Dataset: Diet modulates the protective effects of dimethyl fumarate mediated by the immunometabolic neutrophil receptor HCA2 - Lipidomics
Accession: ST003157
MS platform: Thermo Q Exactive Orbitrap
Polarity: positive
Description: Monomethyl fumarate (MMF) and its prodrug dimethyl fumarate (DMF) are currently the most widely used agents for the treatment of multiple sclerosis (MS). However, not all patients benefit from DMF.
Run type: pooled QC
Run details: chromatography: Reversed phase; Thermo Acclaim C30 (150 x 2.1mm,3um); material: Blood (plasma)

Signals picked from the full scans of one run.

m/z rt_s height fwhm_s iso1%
1612.1275 506 3.2e8 17 101
828.5486 506 8.8e7 27 51
770.5681 506 4.2e7 19 47
1634.1089 506 3.9e7 17 105
1562.1111 506 1.9e7 13 99
703.5735 509 9.8e8 14 45
1509.1330 509 1.1e8 14 93
725.5549 509 2.8e7 19 46
1531.1147 509 1.7e7 17 106
1406.1385 509 1.7e7 14 82
806.6305 509 1.5e7 23 33
1638.1421 513 6.4e7 13 97
1512.0898 513 1.7e7 19 102
832.5826 517 7.2e8 17 53
706.5367 517 1.9e8 20 45
1660.1248 517 1.4e7 17 98
738.6455 519 3.1e8 13 45
854.5648 519 3.5e7 17 52
760.6274 519 3.1e7 13 44
737.6397 519 1.5e7 13 -
754.5344 523 6.3e7 13 45
792.5886 523 3.6e7 13 50
1538.1098 523 1.7e7 17 85
732.5532 526 9.7e8 14 44
729.5899 526 3.0e7 14 45
858.5981 526 2.0e7 24 53
1536.0940 526 1.5e7 14 -
1514.1133 530 1.1e8 14 94
804.5487 530 8.0e7 18 49
786.5779 530 3.0e7 14 -
782.6288 530 2.6e7 18 -
1586.1090 530 2.5e7 18 111
764.5223 530 2.1e7 14 46
1547.0864 530 2.0e7 11 47
1955.9102 530 1.8e7 11 -
1955.4085 530 1.7e7 11 -
2345.6827 530 1.4e7 14 170
782.5686 534 6.4e9 18 49
1564.1294 534 7.8e8 14 100
1524.1199 534 2.5e7 18 79
2369.6767 534 1.8e7 14 57
1590.1427 537 2.8e8 14 101
1616.1580 537 5.5e7 10 98
570.5457 537 4.4e7 18 40
830.5646 537 2.3e7 14 51
1612.1248 537 1.4e7 11 93
808.5824 541 2.0e9 18 52
1540.1273 541 2.3e8 21 94
805.6197 541 2.0e7 11 -
820.5794 541 1.8e7 14 -
1567.1433 544 2.0e8 25 -
758.5691 548 8.3e9 18 47
1516.1304 548 2.2e9 14 95
2273.6868 548 2.2e7 10 180
1528.1219 548 1.6e7 18 -
780.5499 551 8.9e7 29 47
1538.1099 551 3.7e7 22 100
1917.3897 551 1.7e7 15 76
1917.8934 551 1.6e7 15 70
2296.1703 551 1.5e7 14 227
1538.6101 551 1.4e7 15 262
1542.1443 555 6.3e8 18 93
1498.0836 555 2.1e7 11 84
1551.6204 555 1.9e7 22 107
2322.1884 555 1.7e7 15 160
790.5712 555 1.6e7 15 46
784.5837 559 2.9e9 18 49
1568.1563 559 1.8e8 29 92
740.5226 559 3.9e7 15 42
1564.1258 559 3.5e7 22 108
1524.0990 559 1.9e7 15 90
599.5021 559 1.7e7 10 38
1564.6285 559 1.5e7 25 246
1956.9175 559 1.3e7 25 -
806.5657 562 8.2e7 22 49
820.5829 562 4.7e7 18 53
1590.1409 562 2.0e7 22 98
577.5187 562 1.5e7 11 47
766.5372 566 2.8e7 14 48
720.5541 570 1.5e7 14 48
753.6135 573 2.0e9 18 45
1506.2181 573 9.6e7 14 88
775.5944 573 4.4e7 15 47
1511.1736 573 4.0e7 15 93
830.5653 573 2.8e7 28 52
716.5219 573 1.8e7 15 42
1560.1800 573 1.5e7 15 -
808.5841 576 1.7e9 18 51
1561.1894 576 1.6e8 14 91
1537.1898 576 1.4e8 14 92
752.6076 576 1.2e8 18 -
1616.1603 576 7.2e7 14 104
792.5890 576 6.4e7 18 50
1640.1674 576 3.6e7 14 93
1695.1393 576 3.2e7 14 93
1536.1824 576 1.4e7 14 -
627.5341 580 3.2e8 14 45
904.5900 580 1.5e8 14 54
1592.1608 580 1.3e8 18 99
746.5698 580 9.6e7 17 47
1569.1642 580 8.0e7 14 53
887.5632 580 5.5e7 14 47
818.6033 580 4.5e7 17 50
1671.1396 580 3.0e7 14 100
1791.1462 580 2.1e7 14 112
1774.1196 580 2.0e7 14 104
909.5453 580 1.4e7 17 46
1587.2063 580 1.3e7 17 88
834.5992 584 4.0e8 18 51
748.5278 584 1.8e7 14 48
766.5744 587 1.3e8 18 49
692.5588 587 1.4e7 18 37
856.5822 590 1.6e7 21 45
796.5849 594 1.9e8 17 50
807.6370 594 6.6e7 14 49
603.5348 594 4.9e7 14 43
822.5998 594 1.9e7 20 50
818.5663 594 1.7e7 17 53
880.5909 594 1.6e7 14 50
663.4545 601 6.5e8 13 46
1342.9286 601 2.3e8 13 94
607.3912 601 1.1e8 13 40
680.4802 601 9.4e7 13 47
685.4354 601 7.0e7 13 45
708.5117 601 5.0e7 13 52
551.3286 601 3.6e7 13 37
495.2659 601 1.9e7 13 34
766.5389 601 1.4e7 9 45
742.5751 607 4.7e7 17 44
790.5721 607 4.0e7 17 49
772.5860 610 3.9e8 18 48
768.5914 610 3.5e8 17 50
794.6050 610 2.9e8 18 51
798.5995 610 4.1e7 21 51
816.5871 610 2.8e7 18 55
832.5825 614 3.0e7 41 50
724.5279 614 2.1e7 15 44
1556.1659 614 1.8e7 15 89
1578.1850 614 1.7e7 18 101
784.5856 618 9.3e8 18 49
1618.1762 622 4.5e7 15 103
860.6153 622 3.1e7 19 58
1644.1931 622 2.8e7 15 95
834.6008 625 1.9e9 15 54
731.6067 625 1.1e8 15 45
744.5901 625 9.1e7 18 45
856.5813 625 8.1e7 19 53
1668.1926 625 7.3e7 15 110
1568.1619 625 4.6e7 22 94
756.5513 625 2.6e7 15 44
734.5698 629 7.5e8 14 45
771.6080 629 1.9e7 14 -
820.6204 629 1.5e7 18 52
792.5885 629 1.4e7 14 46
1616.1595 629 1.3e7 25 118
1494.1464 632 6.6e7 15 82
1594.1771 632 6.2e7 15 103
627.5348 632 1.5e7 15 43
760.5857 636 5.7e9 21 47
1520.1632 636 6.9e8 17 91
2280.7423 636 1.9e7 11 74
822.5986 636 1.4e7 17 51
1922.4338 636 1.3e7 13 132
782.5659 640 8.2e7 25 50
1542.1433 640 4.3e7 17 100
2302.7231 640 3.6e7 13 80
760.5289 640 2.1e7 17 57
2301.7224 640 1.5e7 17 -
1546.1772 643 1.5e8 14 95
684.2036 646 2.0e7 10 60
1592.1584 646 1.6e7 23 132
1570.1778 650 1.7e8 14 93
836.6144 650 9.2e7 23 55
794.6053 650 1.8e7 20 56
810.6012 653 6.0e9 17 51
1620.1941 653 6.2e8 17 103
2025.9906 653 1.6e7 10 49
2025.4872 653 1.6e7 14 87
2441.2761 653 1.5e7 13 88
2452.7717 657 2.5e7 13 103
2453.2723 657 2.3e7 13 54
820.6192 657 1.3e7 20 59
832.5806 660 9.6e7 20 53
1642.1743 660 4.6e7 16 114
1642.6757 660 1.4e7 13 76
1618.1754 663 1.9e7 16 129
1596.1909 666 1.6e8 16 93
629.5504 666 3.4e7 13 43
814.6162 666 3.2e7 30 -
1546.1784 666 2.2e7 19 90
1675.1704 666 1.9e7 13 113
809.6529 666 1.7e7 13 -
786.6015 669 7.8e9 20 49
1572.1947 669 1.1e9 17 99
786.5413 673 3.7e7 23 50
2357.7879 673 2.2e7 13 190
786.6990 673 1.9e7 20 -
2358.2862 673 1.5e7 13 284
2379.7701 676 1.5e7 20 148
1594.6752 679 1.6e7 17 78
818.6032 679 1.4e7 30 50
768.5553 683 6.3e7 14 47
1594.1756 683 5.5e7 24 113
1554.1468 683 3.9e7 14 98
627.5343 683 2.3e7 14 41
808.5818 686 1.3e8 33 50
848.6164 690 1.5e7 17 56
876.5700 693 1.6e7 17 49
796.6215 700 5.4e7 20 51
824.6152 700 1.6e7 16 55
858.5974 703 6.6e7 20 55
744.5544 703 4.5e7 14 48
822.6364 703 3.3e7 17 56
862.6312 703 2.5e7 14 55
603.5347 703 2.1e7 14 43
1622.2085 703 1.9e7 17 87
744.5904 703 1.6e7 17 46
836.6160 706 1.1e9 17 53
774.6016 706 1.1e8 20 44
1648.2236 706 5.9e7 17 94
1624.2251 706 4.0e7 17 89
820.6211 706 2.7e7 17 53
1670.2068 706 2.2e7 17 101
812.6174 710 1.3e9 20 51
1646.2062 710 1.9e7 20 95
834.5983 713 8.4e7 32 52
776.5596 713 2.6e7 13 44
720.5911 717 6.8e7 19 45
794.6070 717 2.6e7 16 47
746.6072 722 1.5e8 21 46
824.6165 726 6.8e7 18 52
768.5891 726 2.2e7 23 45
778.5762 737 1.6e7 14 51
665.5126 740 2.5e7 11 46
800.6177 746 2.3e8 17 50
796.6229 746 1.1e8 17 52
822.5981 746 3.1e7 20 51
752.5598 746 3.1e7 17 46
860.6136 746 2.5e7 20 54
818.6031 746 1.6e7 20 54
838.6313 750 1.7e8 17 53
1482.9052 750 4.9e7 14 83
1499.9319 750 2.4e7 14 81
1504.8864 750 1.9e7 17 87
812.6170 753 6.5e8 20 52
834.5978 753 9.9e7 20 51
758.2227 753 7.7e7 14 74
600.5200 753 1.3e7 17 -
605.4754 756 1.7e7 17 40
785.6541 760 5.1e7 16 49
762.6017 766 2.7e8 16 47
784.5837 766 4.0e7 12 45
759.6383 766 3.5e7 16 48
1456.8894 766 3.4e7 16 78
615.4960 766 2.5e7 12 40
1473.9162 766 1.4e7 16 79
1478.8708 766 1.3e7 16 77
772.6223 769 4.0e7 16 49
810.5975 772 1.7e8 33 48
814.6263 772 9.4e7 41 -
1550.2079 772 1.5e7 14 94
816.6362 772 1.3e7 20 23
788.6171 776 3.2e9 20 49
1576.2253 776 2.6e8 14 96
1598.2064 776 7.3e7 23 103
1598.7087 776 1.9e7 17 72
636.5560 776 1.6e7 18 44
1204.4029 776 1.5e7 23 128
601.5183 776 1.5e7 18 42
811.6667 779 2.4e8 16 52
833.6497 783 2.4e7 23 51
878.5859 789 2.0e7 22 53
814.6326 798 1.7e8 22 51
785.6555 798 4.6e7 18 50
838.6313 798 4.0e7 18 49
836.6144 798 3.7e7 18 52
1198.0925 802 1.4e7 15 77
610.5405 805 5.2e7 15 39
799.6710 832 3.3e7 18 52
1470.9080 835 1.4e7 15 81
802.6335 856 2.5e7 20 50
832.2415 860 2.9e7 11 80
548.5039 870 3.1e8 14 40
475.4144 870 6.8e7 12 34
553.4582 870 5.1e7 14 39
419.3516 870 3.0e7 12 30
799.6685 873 2.8e7 19 50
617.5112 876 5.7e7 13 40
577.5183 876 1.8e7 13 41
643.5260 880 4.9e7 15 41
633.5056 883 1.1e8 12 41
628.5508 883 1.1e8 12 41
1244.0228 883 4.2e7 12 80
1254.0433 883 2.5e7 12 88
603.5340 883 2.1e7 15 41
638.5708 883 1.5e7 15 44
774.6361 883 1.3e7 25 49
824.6504 888 4.0e7 16 53
903.6526 888 1.4e7 22 46
813.6842 892 1.1e9 16 53
835.6641 892 2.1e8 19 53
1648.3407 892 5.2e7 13 109
1626.3601 892 3.0e7 13 108
1484.9182 895 3.1e7 13 86
1501.9447 895 1.6e7 13 83
772.2739 899 2.1e7 13 -
773.2745 899 1.7e7 10 74
816.6471 902 5.0e7 28 53
790.6322 905 5.5e7 19 49
787.6700 908 2.2e8 15 51
809.6510 908 6.6e7 15 50
800.6528 914 1.6e7 20 51
832.6635 917 3.9e7 13 53
792.6717 917 2.1e7 11 52
806.6495 927 2.8e7 13 51
813.6863 933 5.1e7 17 52
835.6672 933 1.3e7 15 52
647.4605 939 2.8e7 9 46
801.6856 963 1.1e8 15 52
823.6662 963 3.1e7 14 51
846.2932 968 3.9e7 9 84
820.6627 977 1.5e7 12 55
656.5811 981 4.6e8 12 43
1300.0839 981 2.1e8 12 85
661.5355 981 2.1e8 12 44
439.3766 981 1.1e8 10 31
1295.1289 981 3.2e7 10 85
677.5092 981 1.6e7 12 43
467.4081 983 1.5e7 12 34
684.6112 983 1.5e7 12 45
670.6106 993 3.0e7 10 46
630.6184 993 2.2e7 10 49
644.5948 1005 1.3e7 11 44
815.7007 1008 2.6e8 15 53
837.6810 1008 7.7e7 13 53
834.6792 1016 2.3e7 11 53
920.3128 1020 4.3e7 10 91
658.6125 1043 1.4e7 10 46
1356.1472 1057 2.6e8 11 90
689.5671 1057 2.4e8 14 46
705.5409 1057 1.7e7 14 46
684.6127 1059 7.1e8 11 45
467.4082 1059 1.9e8 11 32
439.3769 1059 6.2e7 11 30
1351.1920 1059 6.0e7 9 92
710.6278 1062 1.0e8 11 50
1382.1619 1062 4.2e7 10 93
994.3282 1062 2.8e7 10 96
493.4239 1062 1.7e7 10 33
495.4401 1062 1.5e7 11 36
521.4555 1062 1.3e7 11 37
715.5831 1064 4.0e7 13 48
736.6452 1071 6.5e7 9 49
519.4406 1071 1.6e7 9 37
741.5997 1072 5.7e7 9 50
672.6268 1079 3.8e7 11 46
632.6344 1079 2.7e7 11 47
1068.3507 1094 1.3e7 8 107
817.6103 1105 5.2e7 9 59
812.6557 1105 3.0e7 9 60
795.6294 1105 2.4e7 9 62
971.7096 1114 1.3e7 11 70
966.7540 1115 2.3e7 12 78
712.6440 1121 6.9e8 14 48
738.6590 1121 4.8e8 14 50
495.4396 1121 2.0e8 14 35
717.5985 1121 1.5e8 14 48
521.4553 1121 1.4e8 14 37
1412.2091 1121 1.2e8 14 96
1438.2243 1121 1.1e8 14 97
743.6137 1121 1.0e8 14 51
467.4083 1121 7.8e7 11 33
439.3770 1121 5.6e7 14 28
1407.2542 1121 5.1e7 11 100
1433.2691 1121 4.3e7 8 101
1464.2397 1124 2.7e7 14 104
840.7055 1124 1.4e7 11 55
764.6747 1129 1.1e8 14 52
942.7533 1132 6.2e7 16 69
769.6295 1132 5.2e7 11 52
992.7685 1135 5.6e7 10 74
947.7081 1135 2.9e7 16 65
997.7235 1135 2.5e7 10 70
790.6903 1135 2.4e7 16 54
816.7071 1139 1.3e8 13 57
821.6615 1139 7.1e7 13 56
968.7695 1150 1.6e8 13 69
973.7238 1150 6.8e7 13 69
918.7540 1153 1.1e8 21 65
923.7086 1153 4.5e7 19 65
892.7388 1158 2.1e7 16 65
873.6934 1158 1.8e7 13 57
899.7083 1163 7.3e7 13 63
944.7694 1166 9.3e8 13 68
894.7536 1166 2.8e8 24 64
949.7231 1166 2.0e8 11 66
842.7220 1166 2.4e7 27 62
816.7060 1166 1.8e7 13 65
1876.4574 1166 1.8e7 11 133
623.5021 1166 1.6e7 13 50
